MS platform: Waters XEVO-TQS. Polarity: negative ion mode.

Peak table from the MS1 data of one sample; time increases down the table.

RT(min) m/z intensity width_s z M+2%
5.20 324.695 1.2e6 12 - -
5.20 283.395 1.0e6 18 - -
5.23 296.970 2.6e6 14 - -
5.23 94.553 1.6e6 49 - -
5.23 215.776 1.0e6 12 - -
5.23 120.233 9.8e5 16 - -
5.23 163.139 9.5e5 16 - -
5.27 162.819 2.0e6 29 - -
5.27 190.547 1.8e6 18 - -
5.27 162.691 1.6e6 35 - -
5.27 162.947 1.5e6 51 - -
5.27 208.092 1.4e6 18 - -
5.27 276.864 1.4e6 12 - -
5.27 296.777 1.3e6 24 - -
5.27 319.060 1.1e6 8 - -
5.27 292.680 1.1e6 18 - -
5.27 318.548 1.0e6 16 - -
5.27 190.803 1.0e6 18 - -
5.30 120.041 2.0e6 18 - -
5.30 212.959 2.0e6 31 - -
5.30 288.838 1.9e6 20 - -
5.30 258.679 1.2e6 29 - -
5.30 190.867 1.2e6 29 - -
5.34 268.860 2.0e6 14 - -
5.34 334.811 1.4e6 33 - -
5.34 258.871 1.1e6 18 - -
5.34 364.904 1.1e6 16 - -
5.34 180.813 1.0e6 12 - -
5.37 228.711 1.3e6 24 - -
5.37 316.371 1.3e6 24 - -
5.37 168.390 1.2e6 12 - -
5.40 132.401 1.9e6 53 - -
5.40 318.868 1.6e6 14 - -
5.40 147.514 1.6e6 22 - -
5.40 206.748 1.3e6 18 - -
5.40 60.802 1.2e6 14 - -
5.44 291.463 4.3e6 8 - -
5.44 95.129 2.5e6 20 - -
5.44 289.030 2.2e6 16 - -
5.44 134.386 1.7e6 35 - -
5.44 132.465 1.7e6 43 - -
5.47 291.207 5.6e6 10 - -
5.47 290.887 5.4e6 10 - -
5.47 291.143 5.1e6 12 - -
5.47 291.079 5.0e6 10 - -
5.47 291.335 4.5e6 12 - -
5.47 290.759 4.0e6 12 - -
5.47 290.823 4.0e6 16 - -
5.47 291.399 3.8e6 8 - -
5.47 281.090 3.1e6 12 - -
5.47 135.539 2.8e6 16 - -
5.47 280.898 2.6e6 14 - -
5.47 310.992 2.3e6 24 - -
5.47 228.967 1.6e6 12 - -
5.47 213.087 1.6e6 20 - -
5.47 281.026 1.4e6 18 - -
5.47 293.256 1.4e6 16 - -
5.47 212.575 1.0e6 18 - -
5.51 291.015 6.0e6 10 - -
5.51 290.695 5.9e6 8 - -
5.51 291.271 5.6e6 10 - -
5.51 290.951 4.8e6 12 - -
5.51 291.527 2.8e6 8 - -
5.51 281.218 2.6e6 10 - -
5.51 281.154 2.2e6 16 - -
5.51 290.630 2.1e6 10 - -
5.51 280.962 1.9e6 18 - -
5.51 318.612 1.4e6 27 - -
5.51 133.233 1.1e6 10 - -
5.54 191.059 1.4e6 12 - -
5.54 228.391 1.3e6 80 - -
5.54 247.601 1.3e6 14 - -
5.54 257.142 1.1e6 18 - -
5.57 147.001 8.3e6 65 - -
5.57 270.269 2.3e6 16 - -
5.57 228.775 1.9e6 20 - -
5.57 148.923 1.6e6 22 - -
5.57 281.282 1.6e6 12 - -
5.57 218.978 1.2e6 22 - -
5.61 281.346 2.6e6 10 - -
5.61 119.785 2.0e6 18 - -
5.61 268.988 1.8e6 35 - -
5.61 270.461 1.7e6 18 - -
5.61 339.037 1.6e6 14 - -
5.61 213.279 1.4e6 10 - -
5.61 126.445 1.2e6 16 - -
5.64 147.258 4.6e6 67 - -
5.64 146.361 2.3e6 43 - -
5.64 304.845 2.2e6 12 - -
5.64 304.717 1.6e6 8 - -
5.64 313.297 1.3e6 14 - -
5.64 190.995 1.0e6 16 - -
5.68 146.745 7.2e6 43 - -
5.68 305.229 2.6e6 12 - -
5.68 316.883 2.5e6 41 - -
5.68 305.037 2.0e6 14 - -
5.68 305.101 1.7e6 14 - -
5.68 281.410 1.5e6 14 - -
5.68 304.973 1.2e6 16 - -
5.71 294.792 9.4e6 12 - -
5.71 295.497 8.3e6 8 - -
5.71 294.664 8.1e6 8 - -
5.71 294.600 5.1e6 12 - -
5.71 295.561 4.0e6 10 - -
5.71 295.689 3.6e6 12 - -
5.71 296.329 3.5e6 10 - -
5.71 296.009 3.1e6 14 - -
5.71 296.393 2.8e6 14 - -
5.71 295.753 2.6e6 8 - -
5.71 295.625 2.6e6 12 - -
5.71 295.817 2.6e6 8 - -
5.71 295.945 2.6e6 12 - -
5.71 296.201 2.5e6 12 - -
5.71 305.294 2.3e6 8 - -
5.71 95.001 2.2e6 35 - -
5.71 226.342 1.7e6 43 - -
5.71 362.919 1.6e6 20 - -
5.71 168.390 1.5e6 33 - -
5.71 223.525 9.6e5 18 - -
5.74 135.731 4.2e6 39 - -
5.74 296.073 3.3e6 16 - -
5.74 317.139 2.8e6 24 - -
5.74 269.308 1.8e6 10 - -
5.74 134.322 1.8e6 22 - -
5.74 317.075 1.8e6 24 - -
5.74 318.676 1.5e6 20 - -
5.78 316.755 2.7e6 71 - -
5.78 120.041 1.7e6 14 - -
5.78 124.139 1.5e6 14 - -
5.81 62.275 5.9e6 51 - -
5.81 418.751 2.8e6 18 - -
5.81 225.189 1.7e6 43 - -
5.81 136.755 1.7e6 22 - -
5.81 147.386 1.4e6 20 - -
5.81 212.703 1.3e6 29 - -
5.81 403.064 1.2e6 20 - -
5.81 316.179 1.1e6 16 - -
5.85 283.331 7.1e6 10 - -
5.85 146.553 6.3e6 31 - -
5.85 282.947 6.2e6 10 - -
5.85 283.523 3.2e6 20 - -
5.85 318.868 2.4e6 14 - -
5.85 269.052 2.4e6 12 - -
5.85 316.499 2.3e6 41 - -
5.85 95.193 1.8e6 39 - -
5.88 282.883 6.0e6 12 - -
5.88 283.139 5.8e6 8 - -
5.88 283.011 5.4e6 10 - -
5.88 283.075 4.8e6 10 - -
5.88 283.203 4.3e6 8 - -
5.88 283.267 4.3e6 10 - -
5.88 282.755 4.3e6 8 - -
5.88 283.395 4.1e6 10 - -
5.88 283.459 3.3e6 12 - -
5.88 282.819 3.2e6 18 - -
5.88 95.129 2.1e6 18 - -
5.88 316.435 2.1e6 37 - -
5.88 316.947 2.1e6 51 - -
5.88 227.559 1.9e6 37 - -
5.88 213.215 1.7e6 45 - -
5.88 62.339 1.3e6 16 - -
5.91 61.955 9.8e6 110 - -
5.91 62.211 7.4e6 108 - -
5.91 135.923 3.4e6 104 - -
5.91 228.007 3.2e6 41 - -
5.91 228.839 2.5e6 16 - -
5.91 227.495 2.1e6 20 - -
5.91 212.767 2.1e6 33 - -
5.91 126.893 2.0e6 61 - -
5.91 327.320 2.0e6 8 - -
5.91 316.563 1.9e6 49 - -
5.91 326.871 1.7e6 10 - -
5.91 136.883 1.5e6 29 - -
5.91 318.932 1.3e6 18 - -
5.91 119.785 1.2e6 10 - -
5.91 319.124 1.1e6 16 - -
5.95 308.687 6.8e6 16 - -
5.95 308.751 5.5e6 14 - -
5.95 308.815 5.4e6 16 - -
5.95 135.859 4.1e6 51 - -
5.95 135.667 3.5e6 77 - -
5.95 309.712 1.9e6 12 - -
5.95 310.032 1.7e6 8 - -
5.95 268.860 1.5e6 14 - -
5.98 308.943 7.9e6 12 - -
5.98 136.115 5.8e6 10 - -
5.98 135.603 4.0e6 35 - -
5.98 309.648 3.1e6 10 - -
5.98 228.967 2.1e6 14 - -
5.98 126.637 1.9e6 47 - -
5.98 212.831 1.8e6 37 - -
5.98 309.904 1.7e6 12 - -
5.98 120.233 1.2e6 18 - -
6.02 309.199 9.2e6 14 - -
6.02 309.007 9.2e6 14 - -
6.02 309.071 9.1e6 16 - -
6.02 308.879 8.3e6 14 - -
6.02 309.391 7.2e6 14 - -
6.02 309.455 7.0e6 14 - -
6.02 309.519 4.6e6 12 - -
6.02 308.623 4.5e6 10 - -
6.02 309.584 3.6e6 14 - -
6.02 316.819 2.3e6 55 - -
6.02 119.721 2.0e6 33 - -
6.02 95.065 1.7e6 24 - -
6.05 299.595 9.1e6 10 - -
6.05 299.851 3.9e6 14 - -
6.05 296.457 3.4e6 27 - -
6.05 365.289 3.1e6 12 - -
6.05 336.924 2.7e6 14 - -
6.05 126.573 2.4e6 35 - -
6.05 365.224 2.0e6 10 - -
6.05 148.474 1.5e6 27 - -
6.05 336.732 1.1e6 8 - -
6.08 381.872 7.0e6 8 - -
6.08 61.571 6.9e6 104 - -
6.08 381.808 6.2e6 8 - -
6.08 382.000 5.6e6 10 - -
6.08 182.734 4.9e6 10 - -
6.08 381.680 4.1e6 10 - -
6.08 365.096 3.2e6 10 - -
6.08 316.691 3.2e6 16 - -
6.08 364.904 3.1e6 8 - -
6.08 365.032 2.3e6 12 - -
6.08 365.161 2.2e6 16 - -
6.08 136.371 2.1e6 18 - -
6.08 364.776 1.9e6 8 - -
6.08 127.085 1.8e6 73 - -
6.08 135.410 1.8e6 29 - -
6.08 126.957 1.7e6 75 - -
6.08 364.712 1.4e6 16 - -
6.08 136.691 1.4e6 16 - -
6.12 382.064 8.9e6 8 - -
6.12 61.699 8.2e6 96 - -
6.12 381.936 8.1e6 10 - -
6.12 382.320 6.7e6 8 - -
6.12 382.384 6.1e6 10 - -
6.12 382.256 5.9e6 12 - -
6.12 382.192 5.3e6 10 - -
6.12 381.744 4.9e6 8 - -
6.12 382.448 4.1e6 8 - -
6.12 364.968 3.3e6 10 - -
6.12 227.175 1.6e6 20 - -
6.12 148.987 1.6e6 22 - -
6.15 322.774 9.7e6 16 - -
6.15 61.763 9.2e6 92 - -
6.15 61.443 3.8e6 94 - -
6.15 323.734 3.4e6 10 - -
6.15 126.701 2.5e6 49 - -
6.15 213.023 2.4e6 29 - -
6.15 127.021 2.2e6 22 - -
6.19 322.838 9.1e6 16 - -
6.19 61.635 9.1e6 102 - -
6.19 62.147 9.0e6 102 - -
6.19 323.542 6.7e6 14 - -
6.19 61.507 6.5e6 128 - -
6.19 396.214 6.3e6 8 - -
6.19 322.710 6.2e6 16 - -
6.19 396.086 6.2e6 8 - -
6.19 395.829 6.0e6 20 - -
6.19 395.958 5.9e6 16 - -
6.19 396.022 5.9e6 8 - -
6.19 395.765 5.7e6 8 - -
6.19 135.795 4.9e6 96 - -
6.19 396.278 4.9e6 18 - -
6.19 323.670 3.5e6 12 - -
6.19 395.637 3.2e6 16 - -
6.19 323.926 3.0e6 12 - -
6.19 323.990 3.0e6 16 - -
6.19 324.182 2.8e6 12 - -
6.19 324.054 2.6e6 12 - -
6.19 323.862 1.7e6 12 - -
6.22 396.150 8.9e6 10 - -
6.22 395.893 6.1e6 16 - -
6.22 322.646 4.5e6 16 - -
6.22 395.701 4.0e6 16 - -
6.22 324.310 3.7e6 8 - -
6.22 396.470 3.4e6 16 - -
6.22 324.246 3.3e6 10 - -
6.22 323.606 3.3e6 16 - -
6.22 324.374 2.7e6 29 - -
6.22 396.598 2.5e6 14 - -
6.22 396.534 2.3e6 18 - -
6.22 323.798 2.2e6 12 - -
6.22 169.415 1.6e6 12 - -
6.22 148.730 1.4e6 18 - -
6.25 313.809 8.5e6 12 - -
6.25 379.118 7.2e6 12 - -
6.25 379.311 5.2e6 12 - -
6.25 183.246 4.7e6 29 - -
6.25 379.375 3.6e6 12 - -
6.25 324.118 3.4e6 16 - -
6.25 351.010 2.3e6 10 - -
6.25 213.151 2.1e6 51 - -
6.29 645.903 9.8e6 8 - -
6.29 646.351 9.6e6 8 - -
6.29 645.839 9.4e6 8 - -
6.29 646.415 8.6e6 8 - -
6.29 646.095 8.1e6 10 - -
6.29 314.450 7.1e6 10 - -
6.29 646.479 6.6e6 12 - -
6.29 182.670 6.5e6 22 - -
6.29 646.543 6.0e6 8 - -
6.29 379.182 5.9e6 12 - -
6.29 183.311 5.2e6 8 - -
6.29 644.750 5.1e6 8 - -
6.29 379.439 4.7e6 10 - -
6.29 379.247 4.5e6 12 - -
6.29 646.671 4.3e6 8 - -
6.29 378.990 4.1e6 14 - -
6.29 378.862 4.0e6 10 - -
6.29 378.734 3.5e6 10 - -
6.29 646.799 3.3e6 10 - -
6.29 378.798 3.3e6 10 - -
6.29 646.927 3.3e6 12 - -
6.29 351.138 3.1e6 12 - -
6.29 148.923 2.1e6 16 - -
6.29 350.946 1.9e6 10 - -
6.32 396.406 7.7e6 16 - -
6.32 396.342 6.7e6 8 - -
6.32 658.963 3.2e6 14 - -
6.32 351.074 2.7e6 12 - -
6.32 379.503 2.6e6 10 - -
6.32 157.312 2.4e6 10 - -
6.32 660.947 2.4e6 8 - -
6.32 395.573 1.9e6 18 - -
6.36 336.924 7.5e6 16 - -
6.36 379.054 5.2e6 10 - -
6.36 378.926 5.1e6 12 - -
6.36 336.732 4.8e6 22 - -
6.36 659.219 4.6e6 8 - -
6.36 659.091 4.2e6 8 - -
6.36 659.155 4.0e6 8 - -
6.36 659.475 3.8e6 12 - -
6.36 659.347 3.6e6 16 - -
6.36 659.283 3.3e6 14 - -
6.39 337.244 6.8e6 16 - -
6.39 336.988 6.5e6 12 - -
6.39 337.180 6.5e6 18 - -
6.39 212.831 2.9e6 29 - -
6.39 136.307 2.5e6 47 - -
6.39 336.668 2.4e6 16 - -
6.39 213.087 2.3e6 35 - -
6.39 212.895 2.0e6 51 - -
6.42 168.518 7.7e6 49 - -
6.42 410.299 7.5e6 18 - -
6.42 410.171 7.5e6 18 - -
6.42 410.107 6.7e6 16 - -
6.42 337.372 6.6e6 14 - -
6.42 410.043 6.5e6 20 - -
6.42 410.235 6.2e6 20 - -
6.42 337.052 5.8e6 14 - -
6.42 409.787 5.6e6 20 - -
6.42 409.915 5.4e6 20 - -
6.42 136.179 5.1e6 71 - -
6.42 337.500 4.8e6 14 - -
6.42 410.491 4.6e6 14 - -
6.42 336.860 4.6e6 20 - -
6.42 410.427 4.1e6 18 - -
6.42 212.959 3.0e6 45 - -
6.46 168.902 8.7e6 41 - -
6.46 169.222 7.9e6 51 - -
6.46 337.308 6.8e6 22 - -
6.46 337.116 6.1e6 12 - -
6.46 169.287 6.0e6 51 - -
6.46 337.436 5.6e6 16 - -
6.46 336.796 4.7e6 20 - -
6.46 409.723 4.5e6 18 - -
6.46 409.659 3.3e6 14 - -
6.46 410.555 3.1e6 12 - -
6.46 364.904 2.4e6 8 - -
6.46 160.001 2.1e6 27 - -
6.49 674.520 9.6e6 10 - -
6.49 328.472 9.4e6 12 - -
6.49 673.879 8.8e6 10 - -
6.49 328.536 7.8e6 10 - -
6.49 392.948 7.0e6 12 - -
6.49 183.118 6.3e6 24 - -
6.49 183.182 5.8e6 27 - -
6.49 392.820 5.6e6 12 - -
6.49 393.204 5.4e6 12 - -
6.49 352.995 5.1e6 14 - -
6.49 674.840 4.5e6 14 - -
6.49 392.884 4.4e6 12 - -
6.49 392.756 4.2e6 12 - -
6.49 674.776 3.7e6 10 - -
6.49 353.507 3.7e6 10 - -
6.49 352.739 3.1e6 18 - -
6.49 316.883 2.5e6 16 - -
6.53 327.768 9.8e6 12 - -
6.53 673.943 9.6e6 8 - -
6.53 672.791 9.0e6 8 - -
6.53 393.012 7.2e6 12 - -
6.53 675.416 6.6e6 10 - -
6.53 393.332 6.6e6 12 - -
6.53 393.140 5.9e6 12 - -
6.53 393.268 5.7e6 14 - -
6.53 675.032 5.4e6 10 - -
6.53 328.600 4.8e6 10 - -
6.53 182.542 4.6e6 37 - -
